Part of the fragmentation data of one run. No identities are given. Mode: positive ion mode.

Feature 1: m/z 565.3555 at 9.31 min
<pre>
MZ=373.2165|INT=38
MZ=269.1512|INT=34
MZ=225.1237|INT=100
MZ=221.1351|INT=63
MZ=210.1126|INT=31
MZ=199.1213|INT=34
MZ=188.0987|INT=44
MZ=177.1077|INT=89
MZ=166.0855|INT=41
MZ=133.0807|INT=41
</pre>

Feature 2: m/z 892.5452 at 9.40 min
<pre>
MZ=373.2161|INT=27
MZ=269.1514|INT=13
MZ=251.1407|INT=15
MZ=249.1252|INT=15
MZ=226.1275|INT=16
MZ=225.1243|INT=100
MZ=223.1080|INT=10
MZ=177.1080|INT=33
MZ=147.0758|INT=17
MZ=133.0807|INT=27
</pre>

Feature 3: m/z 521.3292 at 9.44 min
<pre>
MZ=336.2514|INT=100
MZ=322.2700|INT=67
MZ=318.2399|INT=97
MZ=225.1242|INT=82
MZ=221.1344|INT=83
MZ=194.1113|INT=94
MZ=177.1084|INT=76
MZ=166.0855|INT=53
MZ=147.0755|INT=53
MZ=133.0802|INT=67
</pre>

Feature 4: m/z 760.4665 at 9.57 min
<pre>
MZ=373.2165|INT=28
MZ=318.2395|INT=19
MZ=269.1521|INT=33
MZ=251.1402|INT=14
MZ=249.1252|INT=14
MZ=226.1273|INT=21
MZ=225.1244|INT=100
MZ=177.1080|INT=33
MZ=147.0757|INT=17
MZ=133.0805|INT=28
</pre>

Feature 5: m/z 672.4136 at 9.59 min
<pre>
MZ=373.2163|INT=23
MZ=318.2393|INT=40
MZ=269.1522|INT=37
MZ=251.1400|INT=18
MZ=226.1276|INT=22
MZ=225.1246|INT=100
MZ=177.1078|INT=33
MZ=149.0911|INT=16
MZ=147.0753|INT=25
MZ=133.0804|INT=36
</pre>

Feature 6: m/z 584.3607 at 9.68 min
<pre>
MZ=459.3274|INT=56
MZ=359.2064|INT=55
MZ=318.2398|INT=100
MZ=290.2076|INT=32
MZ=269.1515|INT=45
MZ=225.1241|INT=61
MZ=209.1138|INT=29
MZ=177.1078|INT=33
MZ=165.0865|INT=29
MZ=133.0806|INT=38
</pre>

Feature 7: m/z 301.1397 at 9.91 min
<pre>
MZ=298.3468|INT=9
MZ=213.2364|INT=20
MZ=212.2340|INT=100
MZ=170.1224|INT=10
MZ=165.9756|INT=11
MZ=135.1117|INT=9
MZ=133.0963|INT=8
MZ=128.8659|INT=9
MZ=125.0904|INT=9
MZ=123.1111|INT=16
</pre>

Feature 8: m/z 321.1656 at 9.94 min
<pre>
MZ=318.2387|INT=80
MZ=317.1930|INT=45
MZ=303.1414|INT=46
MZ=228.2302|INT=38
MZ=220.1735|INT=42
MZ=219.1720|INT=58
MZ=179.1021|INT=100
MZ=161.1268|INT=40
MZ=156.1335|INT=66
MZ=149.0176|INT=72
</pre>

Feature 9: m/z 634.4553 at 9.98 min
<pre>
MZ=343.1481|INT=31
MZ=319.2441|INT=21
MZ=318.2394|INT=100
MZ=302.2440|INT=18
MZ=292.2332|INT=15
MZ=291.2302|INT=69
MZ=247.2024|INT=42
MZ=177.1076|INT=17
MZ=165.0865|INT=15
MZ=133.0808|INT=17
</pre>

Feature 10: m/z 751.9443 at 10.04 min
<pre>
MZ=373.2164|INT=51
MZ=329.1894|INT=100
MZ=254.1400|INT=59
MZ=232.1264|INT=66
MZ=221.1351|INT=74
MZ=210.1126|INT=64
MZ=188.0989|INT=72
MZ=177.1080|INT=98
MZ=166.0854|INT=51
MZ=133.0809|INT=54
</pre>

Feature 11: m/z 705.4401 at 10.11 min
<pre>
MZ=373.2158|INT=51
MZ=329.1892|INT=100
MZ=254.1404|INT=53
MZ=232.1264|INT=64
MZ=221.1353|INT=72
MZ=210.1127|INT=72
MZ=188.0992|INT=78
MZ=177.1080|INT=90
MZ=166.0855|INT=59
MZ=133.0806|INT=48
</pre>

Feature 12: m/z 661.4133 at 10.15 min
<pre>
MZ=477.2809|INT=41
MZ=373.2165|INT=47
MZ=329.1895|INT=100
MZ=232.1264|INT=59
MZ=221.1352|INT=66
MZ=210.1126|INT=62
MZ=188.0992|INT=68
MZ=177.1080|INT=89
MZ=166.0855|INT=51
MZ=133.0808|INT=48
</pre>

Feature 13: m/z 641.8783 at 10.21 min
<pre>
MZ=373.2165|INT=54
MZ=329.1896|INT=97
MZ=318.2399|INT=100
MZ=232.1265|INT=42
MZ=221.1354|INT=59
MZ=210.1128|INT=50
MZ=188.0993|INT=59
MZ=177.1081|INT=88
MZ=166.0855|INT=44
MZ=133.0808|INT=48
</pre>

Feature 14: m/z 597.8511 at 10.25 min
<pre>
MZ=477.2809|INT=33
MZ=373.2165|INT=66
MZ=329.1895|INT=97
MZ=251.1408|INT=42
MZ=225.1242|INT=40
MZ=221.1351|INT=55
MZ=188.0989|INT=39
MZ=177.1079|INT=100
MZ=166.0856|INT=40
MZ=133.0807|INT=62
</pre>

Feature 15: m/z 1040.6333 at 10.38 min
<pre>
MZ=477.2806|INT=34
MZ=373.2165|INT=36
MZ=330.1930|INT=23
MZ=329.1893|INT=100
MZ=327.1737|INT=18
MZ=253.1562|INT=17
MZ=251.1409|INT=25
MZ=225.1243|INT=23
MZ=177.1079|INT=48
MZ=133.0808|INT=33
</pre>

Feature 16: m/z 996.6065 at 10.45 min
<pre>
MZ=477.2807|INT=33
MZ=373.2163|INT=46
MZ=330.1928|INT=25
MZ=329.1888|INT=100
MZ=253.1566|INT=22
MZ=251.1404|INT=21
MZ=225.1237|INT=26
MZ=221.1354|INT=23
MZ=177.1080|INT=47
MZ=133.0804|INT=34
</pre>

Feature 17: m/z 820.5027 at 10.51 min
<pre>
MZ=595.3513|INT=32
MZ=373.2162|INT=55
MZ=330.1927|INT=26
MZ=329.1894|INT=100
MZ=327.1741|INT=23
MZ=269.1521|INT=54
MZ=251.1408|INT=41
MZ=225.1244|INT=59
MZ=177.1080|INT=60
MZ=133.0809|INT=51
</pre>

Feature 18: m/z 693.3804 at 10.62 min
<pre>
MZ=693.3804|INT=100
MZ=464.2737|INT=2
MZ=366.2615|INT=4
MZ=364.2452|INT=1
MZ=360.2102|INT=2
MZ=359.2064|INT=2
MZ=343.1306|INT=1
MZ=318.2410|INT=3
MZ=311.1247|INT=1
MZ=302.2445|INT=2
</pre>

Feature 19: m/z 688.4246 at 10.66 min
<pre>
MZ=685.4402|INT=42
MZ=463.2708|INT=52
MZ=360.2108|INT=22
MZ=359.2067|INT=100
MZ=329.1894|INT=21
MZ=318.2398|INT=25
MZ=302.2440|INT=20
MZ=269.1523|INT=42
MZ=225.1244|INT=25
MZ=177.1080|INT=20
</pre>

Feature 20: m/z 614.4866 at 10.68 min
<pre>
MZ=415.2552|INT=18
MZ=371.2273|INT=9
MZ=319.2426|INT=24
MZ=318.2395|INT=100
MZ=302.2446|INT=11
MZ=291.2303|INT=30
MZ=247.2033|INT=17
MZ=221.1352|INT=15
MZ=177.1079|INT=52
MZ=133.0808|INT=57
</pre>

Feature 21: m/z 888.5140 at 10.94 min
<pre>
MZ=373.2171|INT=11
MZ=305.1581|INT=9
MZ=269.1519|INT=11
MZ=261.1316|INT=10
MZ=251.1406|INT=8
MZ=249.0944|INT=12
MZ=225.1245|INT=43
MZ=174.0800|INT=10
MZ=173.0765|INT=100
MZ=147.0755|INT=7
</pre>

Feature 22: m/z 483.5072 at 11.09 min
<pre>
MZ=483.5073|INT=100
MZ=481.5190|INT=10
MZ=481.2640|INT=1
MZ=480.5157|INT=21
MZ=283.2612|INT=2
MZ=283.1733|INT=1
MZ=256.2610|INT=1
MZ=226.2500|INT=2
</pre>

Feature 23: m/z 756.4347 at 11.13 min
<pre>
MZ=753.9114|INT=21
MZ=753.4112|INT=54
MZ=752.9099|INT=100
MZ=752.4073|INT=83
MZ=730.3959|INT=9
MZ=318.2401|INT=13
MZ=225.1252|INT=10
MZ=209.1294|INT=34
MZ=177.1079|INT=9
MZ=173.0770|INT=24
</pre>

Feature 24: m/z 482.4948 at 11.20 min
<pre>
MZ=482.4955|INT=30
MZ=480.5160|INT=17
MZ=284.2654|INT=13
MZ=283.2619|INT=67
MZ=245.2643|INT=6
MZ=244.2611|INT=33
MZ=227.2533|INT=16
MZ=226.2499|INT=100
</pre>

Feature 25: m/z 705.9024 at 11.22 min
<pre>
MZ=705.9018|INT=62
MZ=704.3749|INT=39
MZ=664.4608|INT=19
MZ=663.4573|INT=48
MZ=366.2610|INT=25
MZ=329.1905|INT=32
MZ=318.2395|INT=29
MZ=305.1584|INT=33
MZ=252.1239|INT=19
MZ=173.0764|INT=100
</pre>

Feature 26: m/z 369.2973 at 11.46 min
<pre>
MZ=369.2981|INT=100
MZ=325.3291|INT=10
MZ=324.3254|INT=41
MZ=321.2592|INT=10
MZ=320.2556|INT=55
MZ=315.1710|INT=16
MZ=284.2664|INT=6
MZ=283.2614|INT=40
MZ=268.2626|INT=10
MZ=204.0836|INT=30
</pre>

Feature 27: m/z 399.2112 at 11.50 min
<pre>
MZ=399.2119|INT=100
MZ=311.2936|INT=7
MZ=300.1413|INT=4
MZ=283.2616|INT=5
MZ=244.0747|INT=4
MZ=243.0697|INT=23
MZ=210.0887|INT=7
MZ=179.1237|INT=5
MZ=156.1338|INT=14
MZ=142.1177|INT=12
</pre>

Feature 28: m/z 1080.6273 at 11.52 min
<pre>
MZ=477.2810|INT=13
MZ=373.2163|INT=16
MZ=330.1936|INT=10
MZ=329.1892|INT=39
MZ=305.1589|INT=24
MZ=261.1318|INT=18
MZ=253.1567|INT=9
MZ=249.0948|INT=20
MZ=225.1233|INT=9
MZ=173.0766|INT=100
</pre>

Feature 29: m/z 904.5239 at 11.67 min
<pre>
MZ=373.2154|INT=13
MZ=357.1472|INT=12
MZ=329.1898|INT=21
MZ=305.1582|INT=16
MZ=269.1522|INT=14
MZ=261.1309|INT=14
MZ=251.1407|INT=11
MZ=249.0944|INT=12
MZ=225.1245|INT=11
MZ=173.0766|INT=100
</pre>

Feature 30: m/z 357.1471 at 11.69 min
<pre>
MZ=357.1475|INT=44
MZ=355.2821|INT=100
MZ=355.2447|INT=13
MZ=354.3732|INT=10
MZ=313.2000|INT=7
MZ=268.2971|INT=7
MZ=239.9671|INT=10
MZ=229.9703|INT=8
MZ=137.0910|INT=8
MZ=116.0479|INT=37
</pre>

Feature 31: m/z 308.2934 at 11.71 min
<pre>
MZ=305.3011|INT=26
MZ=305.1556|INT=55
MZ=270.2784|INT=88
MZ=247.2039|INT=51
MZ=213.2361|INT=45
MZ=212.2336|INT=100
MZ=170.1491|INT=23
MZ=156.1340|INT=23
MZ=142.1170|INT=39
MZ=133.0968|INT=21
</pre>

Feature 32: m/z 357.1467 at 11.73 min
<pre>
MZ=357.1463|INT=51
MZ=355.2820|INT=100
MZ=355.2448|INT=6
MZ=354.3720|INT=14
MZ=268.2986|INT=6
MZ=239.9665|INT=7
MZ=229.9693|INT=8
MZ=149.0914|INT=5
MZ=135.1116|INT=6
MZ=116.0484|INT=35
</pre>

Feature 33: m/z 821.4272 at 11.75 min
<pre>
MZ=821.4277|INT=100
MZ=366.2620|INT=2
MZ=357.1465|INT=6
MZ=319.2433|INT=2
MZ=318.2390|INT=8
MZ=305.1577|INT=2
MZ=269.1522|INT=2
MZ=174.0796|INT=3
MZ=173.0765|INT=15
MZ=156.1334|INT=4
</pre>

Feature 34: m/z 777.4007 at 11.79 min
<pre>
MZ=777.4015|INT=100
MZ=443.2289|INT=2
MZ=400.2150|INT=4
MZ=399.2117|INT=17
MZ=366.2612|INT=2
MZ=357.1468|INT=7
MZ=270.2780|INT=2
MZ=174.0800|INT=3
MZ=173.0767|INT=10
MZ=116.1022|INT=4
</pre>

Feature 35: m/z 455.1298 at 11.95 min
<pre>
MZ=453.4881|INT=36
MZ=452.4843|INT=100
MZ=403.2035|INT=6
MZ=352.1052|INT=8
MZ=256.2611|INT=12
MZ=213.2372|INT=5
MZ=212.2337|INT=5
MZ=196.1663|INT=5
MZ=172.1113|INT=22
MZ=156.1334|INT=7
</pre>

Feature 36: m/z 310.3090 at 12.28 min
<pre>
MZ=310.3097|INT=27
MZ=270.2769|INT=26
MZ=268.2983|INT=100
MZ=256.2612|INT=62
MZ=247.2037|INT=52
MZ=163.1434|INT=28
MZ=149.1278|INT=39
MZ=139.1070|INT=23
MZ=135.1115|INT=63
MZ=121.0959|INT=35
</pre>

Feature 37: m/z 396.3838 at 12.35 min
<pre>
MZ=396.3841|INT=32
MZ=393.2102|INT=9
MZ=311.2936|INT=4
MZ=257.2650|INT=10
MZ=256.2614|INT=54
MZ=159.1529|INT=10
MZ=158.1493|INT=100
MZ=156.1336|INT=20
</pre>

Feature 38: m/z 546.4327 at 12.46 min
<pre>
MZ=546.4330|INT=14
MZ=418.2832|INT=8
MZ=417.2798|INT=25
MZ=362.2196|INT=4
MZ=361.2162|INT=18
MZ=254.1600|INT=19
MZ=253.1565|INT=100
</pre>

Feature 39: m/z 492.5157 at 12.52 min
<pre>
MZ=492.5161|INT=100
MZ=489.3661|INT=5
MZ=489.3430|INT=4
MZ=488.3657|INT=4
MZ=269.3019|INT=8
MZ=268.2984|INT=37
MZ=256.2615|INT=7
MZ=255.2854|INT=13
MZ=254.2822|INT=79
MZ=239.2344|INT=5
</pre>

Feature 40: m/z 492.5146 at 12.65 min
<pre>
MZ=492.5161|INT=100
MZ=489.3673|INT=6
MZ=489.3443|INT=4
MZ=488.3669|INT=4
MZ=269.3016|INT=6
MZ=268.2981|INT=27
MZ=256.2615|INT=8
MZ=255.2858|INT=15
MZ=254.2822|INT=89
MZ=239.2345|INT=5
</pre>

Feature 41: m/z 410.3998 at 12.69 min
<pre>
MZ=410.4007|INT=16
MZ=318.2401|INT=4
MZ=256.2620|INT=5
MZ=173.1690|INT=10
MZ=172.1654|INT=100
MZ=172.1116|INT=9
MZ=156.1337|INT=11
</pre>

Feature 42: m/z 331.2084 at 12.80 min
<pre>
MZ=331.2087|INT=100
MZ=329.2284|INT=4
MZ=329.1928|INT=12
MZ=329.1573|INT=1
MZ=327.3807|INT=1
MZ=273.1656|INT=1
MZ=241.2694|INT=1
MZ=240.2666|INT=4
MZ=229.1025|INT=2
MZ=220.1284|INT=1
</pre>

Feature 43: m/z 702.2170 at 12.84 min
<pre>
MZ=429.0899|INT=15
MZ=371.1013|INT=15
MZ=359.0286|INT=13
MZ=357.0677|INT=18
MZ=356.0708|INT=32
MZ=355.0699|INT=100
MZ=341.0176|INT=31
MZ=281.0496|INT=27
MZ=266.9975|INT=16
MZ=223.0608|INT=29
</pre>

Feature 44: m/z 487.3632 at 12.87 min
<pre>
MZ=487.3630|INT=100
MZ=485.3835|INT=11
MZ=485.3474|INT=4
MZ=485.3106|INT=2
MZ=484.5113|INT=3
MZ=484.3711|INT=2
MZ=483.5111|INT=3
MZ=483.3679|INT=2
MZ=254.2834|INT=2
MZ=210.1066|INT=2
</pre>

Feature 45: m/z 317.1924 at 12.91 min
<pre>
MZ=317.1926|INT=100
MZ=315.2114|INT=2
MZ=315.1772|INT=41
MZ=314.2842|INT=2
MZ=256.2615|INT=2
MZ=255.2280|INT=3
MZ=255.1548|INT=5
MZ=228.2298|INT=2
MZ=226.2139|INT=4
MZ=219.1701|INT=2
</pre>

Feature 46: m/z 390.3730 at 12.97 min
<pre>
MZ=388.3940|INT=40
MZ=388.2783|INT=34
MZ=387.2990|INT=43
MZ=387.2725|INT=100
MZ=387.2361|INT=91
MZ=387.1998|INT=45
MZ=287.1445|INT=41
MZ=156.1330|INT=39
MZ=149.0180|INT=34
MZ=122.0919|INT=37
</pre>

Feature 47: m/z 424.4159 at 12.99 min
<pre>
MZ=424.4159|INT=12
MZ=422.4362|INT=11
MZ=421.2064|INT=24
MZ=301.1388|INT=11
MZ=256.2616|INT=34
MZ=186.1815|INT=100
MZ=172.1121|INT=10
MZ=165.0861|INT=12
MZ=156.1341|INT=21
MZ=130.1542|INT=11
</pre>

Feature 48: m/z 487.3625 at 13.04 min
<pre>
MZ=487.3626|INT=100
MZ=485.3831|INT=8
MZ=485.3463|INT=4
MZ=485.3105|INT=2
MZ=484.5111|INT=2
MZ=484.3703|INT=1
MZ=483.5190|INT=3
MZ=483.3682|INT=1
MZ=254.2820|INT=1
MZ=210.1064|INT=1
</pre>

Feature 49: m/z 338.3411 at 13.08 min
<pre>
MZ=338.3430|INT=34
MZ=336.2519|INT=55
MZ=297.3326|INT=33
MZ=296.3297|INT=100
MZ=220.1282|INT=41
MZ=163.1433|INT=48
MZ=149.1278|INT=40
MZ=135.1117|INT=95
MZ=125.0912|INT=32
MZ=121.0964|INT=37
</pre>

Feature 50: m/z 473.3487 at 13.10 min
<pre>
MZ=473.3469|INT=100
MZ=471.3678|INT=3
MZ=471.3312|INT=8
MZ=471.2952|INT=2
MZ=471.1060|INT=2
MZ=470.3922|INT=3
MZ=469.3890|INT=3
MZ=268.2984|INT=2
MZ=240.2661|INT=5
MZ=172.1111|INT=12
</pre>

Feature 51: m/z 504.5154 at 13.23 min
<pre>
MZ=504.5163|INT=9
MZ=269.3016|INT=18
MZ=268.2980|INT=100
MZ=267.2859|INT=5
MZ=266.2824|INT=30
MZ=256.2615|INT=9
MZ=239.2343|INT=8
</pre>

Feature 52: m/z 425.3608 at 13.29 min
<pre>
MZ=425.3612|INT=100
MZ=423.2244|INT=1
MZ=318.2396|INT=1
MZ=311.2943|INT=1
MZ=257.2650|INT=1
MZ=256.2608|INT=5
MZ=186.1822|INT=2
MZ=165.0865|INT=1
MZ=156.1337|INT=2
MZ=130.1533|INT=2
</pre>

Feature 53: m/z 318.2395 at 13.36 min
<pre>
MZ=318.2403|INT=28
MZ=316.1790|INT=16
MZ=315.1772|INT=100
MZ=304.0664|INT=7
MZ=302.0707|INT=8
MZ=292.0744|INT=7
MZ=255.2284|INT=9
MZ=255.1542|INT=10
MZ=228.2294|INT=6
MZ=226.2138|INT=12
</pre>

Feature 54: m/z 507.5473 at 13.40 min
<pre>
MZ=504.5164|INT=5
MZ=269.3016|INT=19
MZ=268.2981|INT=100
MZ=267.2859|INT=4
MZ=266.2825|INT=18
MZ=256.2614|INT=9
MZ=239.2343|INT=7
</pre>

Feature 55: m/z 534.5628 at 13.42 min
<pre>
MZ=534.5637|INT=76
MZ=532.3929|INT=37
MZ=531.3894|INT=100
MZ=297.3334|INT=11
MZ=296.3300|INT=51
MZ=268.2984|INT=5
</pre>

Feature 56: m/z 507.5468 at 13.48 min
<pre>
MZ=504.5164|INT=8
MZ=269.3016|INT=20
MZ=268.2981|INT=100
MZ=267.2859|INT=6
MZ=266.2824|INT=28
MZ=256.2614|INT=10
MZ=239.2342|INT=8
</pre>

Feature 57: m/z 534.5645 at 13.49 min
<pre>
MZ=534.5633|INT=69
MZ=532.3927|INT=33
MZ=531.3893|INT=100
MZ=297.3333|INT=10
MZ=296.3299|INT=40
MZ=268.2979|INT=4
</pre>

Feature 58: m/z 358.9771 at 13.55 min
<pre>
MZ=358.9796|INT=100
MZ=357.2608|INT=14
MZ=357.1880|INT=6
MZ=356.2850|INT=16
MZ=355.2813|INT=37
MZ=316.2237|INT=8
MZ=241.9636|INT=7
MZ=239.9658|INT=14
MZ=231.9678|INT=5
MZ=229.9697|INT=10
</pre>

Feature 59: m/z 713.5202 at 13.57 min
<pre>
MZ=713.5207|INT=100
MZ=711.4311|INT=18
MZ=419.0381|INT=2
MZ=417.0407|INT=7
MZ=416.0453|INT=2
MZ=415.0433|INT=12
MZ=360.9781|INT=5
MZ=358.9795|INT=10
MZ=228.2013|INT=2
MZ=227.1973|INT=7
</pre>

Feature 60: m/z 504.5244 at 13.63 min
<pre>
MZ=501.3783|INT=6
MZ=269.3016|INT=18
MZ=268.2980|INT=100
MZ=267.2857|INT=11
MZ=266.2823|INT=60
MZ=256.2613|INT=12
MZ=239.2343|INT=9
</pre>

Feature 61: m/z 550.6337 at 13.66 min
<pre>
MZ=550.6313|INT=100
MZ=548.3835|INT=4
MZ=547.3824|INT=10
MZ=546.4081|INT=4
MZ=508.5386|INT=1
MZ=507.5349|INT=4
MZ=506.5324|INT=15
MZ=504.5157|INT=2
MZ=268.2971|INT=5
MZ=266.2833|INT=2
</pre>

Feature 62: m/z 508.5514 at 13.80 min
<pre>
MZ=508.5455|INT=22
MZ=506.5319|INT=99
MZ=269.3017|INT=19
MZ=268.2982|INT=100
MZ=267.2859|INT=4
MZ=266.2826|INT=10
MZ=256.2614|INT=9
MZ=239.2341|INT=7
</pre>

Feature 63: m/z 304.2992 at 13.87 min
<pre>
MZ=304.2990|INT=21
MZ=301.1604|INT=8
MZ=288.0534|INT=6
MZ=213.2371|INT=20
MZ=212.2340|INT=100
</pre>

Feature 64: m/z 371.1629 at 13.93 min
<pre>
MZ=371.1629|INT=32
MZ=369.4284|INT=29
MZ=369.3923|INT=9
MZ=369.2978|INT=24
MZ=369.2611|INT=9
MZ=368.4254|INT=100
MZ=368.3891|INT=28
MZ=324.3253|INT=15
MZ=313.1968|INT=12
MZ=283.2619|INT=36
</pre>

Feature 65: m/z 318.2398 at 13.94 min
<pre>
MZ=318.2400|INT=27
MZ=316.1802|INT=18
MZ=315.1772|INT=100
MZ=304.0689|INT=24
MZ=302.0697|INT=52
MZ=294.0731|INT=17
MZ=292.0742|INT=38
MZ=274.0633|INT=34
MZ=255.1546|INT=16
MZ=226.2138|INT=28
</pre>

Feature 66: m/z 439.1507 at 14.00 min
<pre>
MZ=437.2369|INT=19
MZ=373.1619|INT=5
MZ=372.1660|INT=20
MZ=371.1625|INT=100
</pre>

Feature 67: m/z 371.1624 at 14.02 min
<pre>
MZ=371.1628|INT=56
MZ=369.4279|INT=34
MZ=369.2968|INT=21
MZ=369.2604|INT=8
MZ=368.4249|INT=100
MZ=368.3888|INT=10
MZ=324.3255|INT=24
MZ=284.2651|INT=14
MZ=283.2617|INT=67
MZ=232.0890|INT=20
</pre>

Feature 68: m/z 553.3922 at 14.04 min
<pre>
MZ=553.3925|INT=15
MZ=551.6343|INT=22
MZ=550.6307|INT=49
MZ=371.1623|INT=8
MZ=315.1783|INT=5
MZ=314.1828|INT=17
MZ=313.1795|INT=100
MZ=263.1961|INT=5
MZ=226.9482|INT=4
</pre>

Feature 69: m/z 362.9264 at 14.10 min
<pre>
MZ=361.2191|INT=18
MZ=360.3624|INT=17
MZ=359.2041|INT=19
MZ=320.2555|INT=32
MZ=318.2386|INT=11
MZ=268.2987|INT=26
MZ=265.0495|INT=12
MZ=226.9484|INT=100
MZ=158.9595|INT=53
MZ=116.0480|INT=26
</pre>

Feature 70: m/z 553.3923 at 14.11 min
<pre>
MZ=553.3926|INT=7
MZ=551.6345|INT=43
MZ=550.6311|INT=100
MZ=506.5316|INT=9
MZ=371.1627|INT=8
MZ=314.1836|INT=5
MZ=313.1799|INT=36
MZ=226.9485|INT=27
MZ=216.9196|INT=23
MZ=158.9595|INT=9
</pre>

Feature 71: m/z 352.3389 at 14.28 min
<pre>
MZ=350.1864|INT=30
MZ=349.1832|INT=100
MZ=272.8770|INT=21
MZ=266.8439|INT=21
MZ=254.8662|INT=49
MZ=240.8633|INT=23
MZ=224.8500|INT=56
MZ=222.8534|INT=95
MZ=180.8593|INT=36
MZ=178.8623|INT=60
</pre>

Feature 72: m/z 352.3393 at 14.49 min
<pre>
MZ=266.8448|INT=21
MZ=240.8641|INT=24
MZ=226.8500|INT=19
MZ=224.8506|INT=63
MZ=222.8530|INT=100
MZ=182.8585|INT=17
MZ=180.8597|INT=46
MZ=178.8620|INT=73
MZ=158.9230|INT=19
MZ=156.9239|INT=17
</pre>

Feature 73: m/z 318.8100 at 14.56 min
<pre>
MZ=317.1921|INT=30
MZ=256.2629|INT=14
MZ=256.2313|INT=11
MZ=185.8550|INT=18
MZ=145.9122|INT=15
MZ=143.9140|INT=32
MZ=142.9179|INT=11
MZ=141.9524|INT=17
MZ=141.9164|INT=39
MZ=139.9190|INT=100
</pre>

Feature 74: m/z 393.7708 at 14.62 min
<pre>
MZ=281.9152|INT=12
MZ=215.8468|INT=13
MZ=211.8529|INT=19
MZ=209.8560|INT=18
MZ=208.8947|INT=41
MZ=206.8974|INT=95
MZ=204.9004|INT=100
MZ=195.1179|INT=12
MZ=167.0294|INT=14
MZ=149.0183|INT=63
</pre>

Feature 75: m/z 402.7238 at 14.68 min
<pre>
MZ=337.1716|INT=40
MZ=321.1565|INT=30
MZ=319.1586|INT=48
MZ=215.8472|INT=43
MZ=213.8500|INT=99
MZ=211.8531|INT=100
MZ=210.8922|INT=73
MZ=209.8557|INT=77
MZ=208.8960|INT=78
MZ=206.8979|INT=42
</pre>

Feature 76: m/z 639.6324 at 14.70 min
<pre>
MZ=639.6318|INT=100
MZ=607.4308|INT=13
MZ=606.4323|INT=24
MZ=605.4288|INT=51
MZ=509.3164|INT=7
MZ=508.3227|INT=18
MZ=507.3202|INT=24
MZ=329.3224|INT=11
MZ=311.3123|INT=12
MZ=189.9547|INT=12
</pre>

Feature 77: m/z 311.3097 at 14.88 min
<pre>
MZ=309.1292|INT=28
MZ=289.8674|INT=44
MZ=273.8541|INT=72
MZ=271.8580|INT=100
MZ=270.0215|INT=40
MZ=261.8733|INT=29
MZ=243.8611|INT=37
MZ=227.8487|INT=38
MZ=225.8507|INT=34
MZ=209.8561|INT=31
</pre>

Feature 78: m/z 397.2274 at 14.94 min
<pre>
MZ=335.1914|INT=40
MZ=319.1602|INT=100
MZ=311.1599|INT=31
MZ=310.1586|INT=69
MZ=281.9160|INT=49
MZ=240.0777|INT=37
MZ=208.8956|INT=32
MZ=206.8970|INT=48
MZ=204.9010|INT=40
MZ=141.9532|INT=31
</pre>

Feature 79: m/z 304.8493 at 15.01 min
<pre>
MZ=283.8349|INT=28
MZ=281.8366|INT=41
MZ=279.8402|INT=73
MZ=265.8232|INT=48
MZ=263.8253|INT=65
MZ=262.8546|INT=55
MZ=261.8284|INT=100
MZ=217.8180|INT=29
MZ=204.9337|INT=45
MZ=172.8570|INT=46
</pre>

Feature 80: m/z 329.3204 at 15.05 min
<pre>
MZ=285.2766|INT=69
MZ=248.8203|INT=38
MZ=246.8595|INT=50
MZ=246.8221|INT=39
MZ=244.8253|INT=41
MZ=201.9524|INT=52
MZ=158.9571|INT=45
MZ=151.9448|INT=60
MZ=149.9479|INT=100
MZ=148.9278|INT=42
</pre>

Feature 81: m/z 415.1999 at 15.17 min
<pre>
MZ=413.2688|INT=100
MZ=388.2106|INT=26
MZ=378.1992|INT=38
MZ=372.1749|INT=30
MZ=354.1521|INT=30
MZ=311.1638|INT=28
MZ=310.1555|INT=37
MZ=271.1523|INT=61
MZ=211.1402|INT=44
MZ=133.0814|INT=26
</pre>

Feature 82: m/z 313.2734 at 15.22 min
<pre>
MZ=289.8675|INT=67
MZ=275.8539|INT=44
MZ=273.8541|INT=100
MZ=271.8572|INT=84
MZ=256.2609|INT=91
MZ=243.8609|INT=45
MZ=228.8520|INT=43
MZ=225.8495|INT=43
MZ=211.8518|INT=43
MZ=209.8540|INT=53
</pre>

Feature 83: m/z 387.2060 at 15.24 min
<pre>
MZ=344.1907|INT=18
MZ=309.0319|INT=16
MZ=257.8731|INT=10
MZ=211.1410|INT=11
MZ=209.8553|INT=12
MZ=204.9542|INT=11
MZ=167.0292|INT=15
MZ=158.9547|INT=10
MZ=149.0184|INT=100
MZ=129.0513|INT=9
</pre>

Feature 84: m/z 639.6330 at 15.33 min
<pre>
MZ=507.3194|INT=20
MZ=371.3152|INT=32
MZ=330.3263|INT=29
MZ=329.3223|INT=75
MZ=312.3152|INT=36
MZ=311.3098|INT=100
MZ=245.2265|INT=19
MZ=157.1375|INT=30
MZ=133.0451|INT=36
MZ=119.0293|INT=32
</pre>

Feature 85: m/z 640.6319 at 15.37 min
<pre>
MZ=640.6362|INT=100
MZ=606.4316|INT=13
MZ=605.4301|INT=13
MZ=507.3193|INT=20
MZ=371.3144|INT=7
MZ=331.3295|INT=8
MZ=330.3253|INT=7
MZ=329.3223|INT=26
MZ=311.3113|INT=25
MZ=304.2620|INT=6
</pre>

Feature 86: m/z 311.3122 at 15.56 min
<pre>
MZ=256.2639|INT=100
MZ=227.8696|INT=44
MZ=210.8742|INT=55
MZ=203.9012|INT=77
MZ=196.8609|INT=41
MZ=190.8358|INT=67
MZ=181.8613|INT=41
MZ=168.8640|INT=77
MZ=165.8687|INT=45
MZ=117.9293|INT=99
</pre>

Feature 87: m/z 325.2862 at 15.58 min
<pre>
MZ=325.2892|INT=100
MZ=285.2770|INT=65
MZ=279.0938|INT=58
MZ=246.8587|INT=41
MZ=244.7956|INT=49
MZ=242.7977|INT=48
MZ=208.9389|INT=45
MZ=191.9237|INT=41
MZ=174.9870|INT=79
MZ=149.9488|INT=59
</pre>

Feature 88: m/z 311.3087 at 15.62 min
<pre>
MZ=257.2636|INT=38
MZ=256.2626|INT=95
MZ=255.8554|INT=48
MZ=254.8649|INT=50
MZ=243.8618|INT=41
MZ=238.8722|INT=32
MZ=203.9003|INT=36
MZ=164.8695|INT=100
MZ=162.8285|INT=45
MZ=145.9240|INT=37
</pre>

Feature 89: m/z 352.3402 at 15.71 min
<pre>
MZ=280.1312|INT=59
MZ=269.8450|INT=69
MZ=267.0808|INT=71
MZ=227.1966|INT=99
MZ=173.9604|INT=52
MZ=172.8569|INT=100
MZ=169.9987|INT=66
MZ=127.0875|INT=66
MZ=113.0730|INT=54
MZ=98.9673|INT=70
</pre>

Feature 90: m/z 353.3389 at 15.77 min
<pre>
MZ=330.3243|INT=32
MZ=329.3226|INT=100
MZ=311.3123|INT=76
MZ=259.2420|INT=21
MZ=241.2310|INT=27
MZ=227.2165|INT=20
MZ=199.1847|INT=18
MZ=185.1681|INT=19
MZ=171.1518|INT=29
MZ=127.0887|INT=28
</pre>

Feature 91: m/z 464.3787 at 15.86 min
<pre>
MZ=443.2350|INT=19
MZ=425.2245|INT=20
MZ=423.2323|INT=18
MZ=414.8106|INT=18
MZ=339.1918|INT=25
MZ=338.1895|INT=100
MZ=336.1959|INT=21
MZ=254.0926|INT=24
MZ=203.8616|INT=18
MZ=141.9539|INT=27
</pre>

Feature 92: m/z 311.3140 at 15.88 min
<pre>
MZ=256.2630|INT=100
MZ=251.1248|INT=55
MZ=237.8779|INT=58
MZ=226.0267|INT=55
MZ=192.9678|INT=64
MZ=185.8887|INT=57
MZ=181.0795|INT=56
MZ=163.1078|INT=96
MZ=137.9583|INT=88
MZ=132.9515|INT=64
</pre>

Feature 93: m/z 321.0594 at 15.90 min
<pre>
MZ=302.8579|INT=45
MZ=283.8232|INT=70
MZ=279.0909|INT=100
MZ=260.8081|INT=63
MZ=255.2281|INT=41
MZ=242.7971|INT=68
MZ=236.0449|INT=48
MZ=208.9408|INT=70
MZ=155.1007|INT=58
MZ=149.0183|INT=57
</pre>

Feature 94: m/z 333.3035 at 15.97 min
<pre>
MZ=253.0490|INT=41
MZ=219.8642|INT=46
MZ=168.8645|INT=47
MZ=167.8703|INT=45
MZ=164.8694|INT=42
MZ=162.8266|INT=79
MZ=158.9578|INT=100
MZ=143.9158|INT=41
MZ=141.1230|INT=47
MZ=139.9505|INT=51
</pre>

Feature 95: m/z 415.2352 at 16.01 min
<pre>
MZ=355.2150|INT=42
MZ=295.8284|INT=40
MZ=282.1205|INT=37
MZ=277.0219|INT=40
MZ=268.8581|INT=40
MZ=263.8059|INT=38
MZ=237.0774|INT=52
MZ=221.8692|INT=46
MZ=211.1406|INT=100
MZ=149.0201|INT=40
</pre>

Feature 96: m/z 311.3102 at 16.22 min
<pre>
MZ=309.1285|INT=34
MZ=293.2101|INT=20
MZ=291.8879|INT=26
MZ=289.8675|INT=22
MZ=273.8541|INT=32
MZ=272.8763|INT=58
MZ=271.8560|INT=66
MZ=256.2621|INT=100
MZ=255.8695|INT=26
MZ=254.8665|INT=50
</pre>

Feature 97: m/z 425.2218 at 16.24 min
<pre>
MZ=405.1718|INT=67
MZ=383.2155|INT=46
MZ=347.1942|INT=52
MZ=340.8108|INT=42
MZ=339.1972|INT=44
MZ=338.1898|INT=85
MZ=310.1576|INT=100
MZ=282.2779|INT=51
MZ=239.1473|INT=45
MZ=156.1344|INT=59
</pre>

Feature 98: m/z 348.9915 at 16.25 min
<pre>
MZ=330.3251|INT=19
MZ=329.3224|INT=100
MZ=312.3156|INT=21
MZ=311.3119|INT=97
MZ=309.2959|INT=8
MZ=245.2271|INT=4
MZ=241.2314|INT=5
MZ=213.2002|INT=4
MZ=171.1517|INT=5
MZ=127.0884|INT=6
</pre>

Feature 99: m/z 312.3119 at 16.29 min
<pre>
MZ=279.2292|INT=17
MZ=274.0114|INT=18
MZ=272.8792|INT=32
MZ=262.0306|INT=17
MZ=256.2617|INT=100
MZ=254.8661|INT=47
MZ=245.8632|INT=25
MZ=243.8618|INT=21
MZ=228.8571|INT=19
MZ=163.0683|INT=18
</pre>

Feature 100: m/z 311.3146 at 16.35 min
<pre>
MZ=273.8798|INT=28
MZ=272.8751|INT=22
MZ=258.8629|INT=21
MZ=256.8663|INT=22
MZ=256.2608|INT=100
MZ=254.8655|INT=28
MZ=245.8586|INT=27
MZ=243.8618|INT=38
MZ=225.8504|INT=32
MZ=158.9582|INT=22
</pre>

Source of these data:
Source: Aspergillus niger
MS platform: impact II
Study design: Aspergillus niger ATCC 1015 was grown in three different media (YPD, AF6 and EG:JM) to compare its metabolite profiles.
Medium: AF6
Strain: ATCC 1015
Project: Aspergillus niger ATCC 1015 in different media
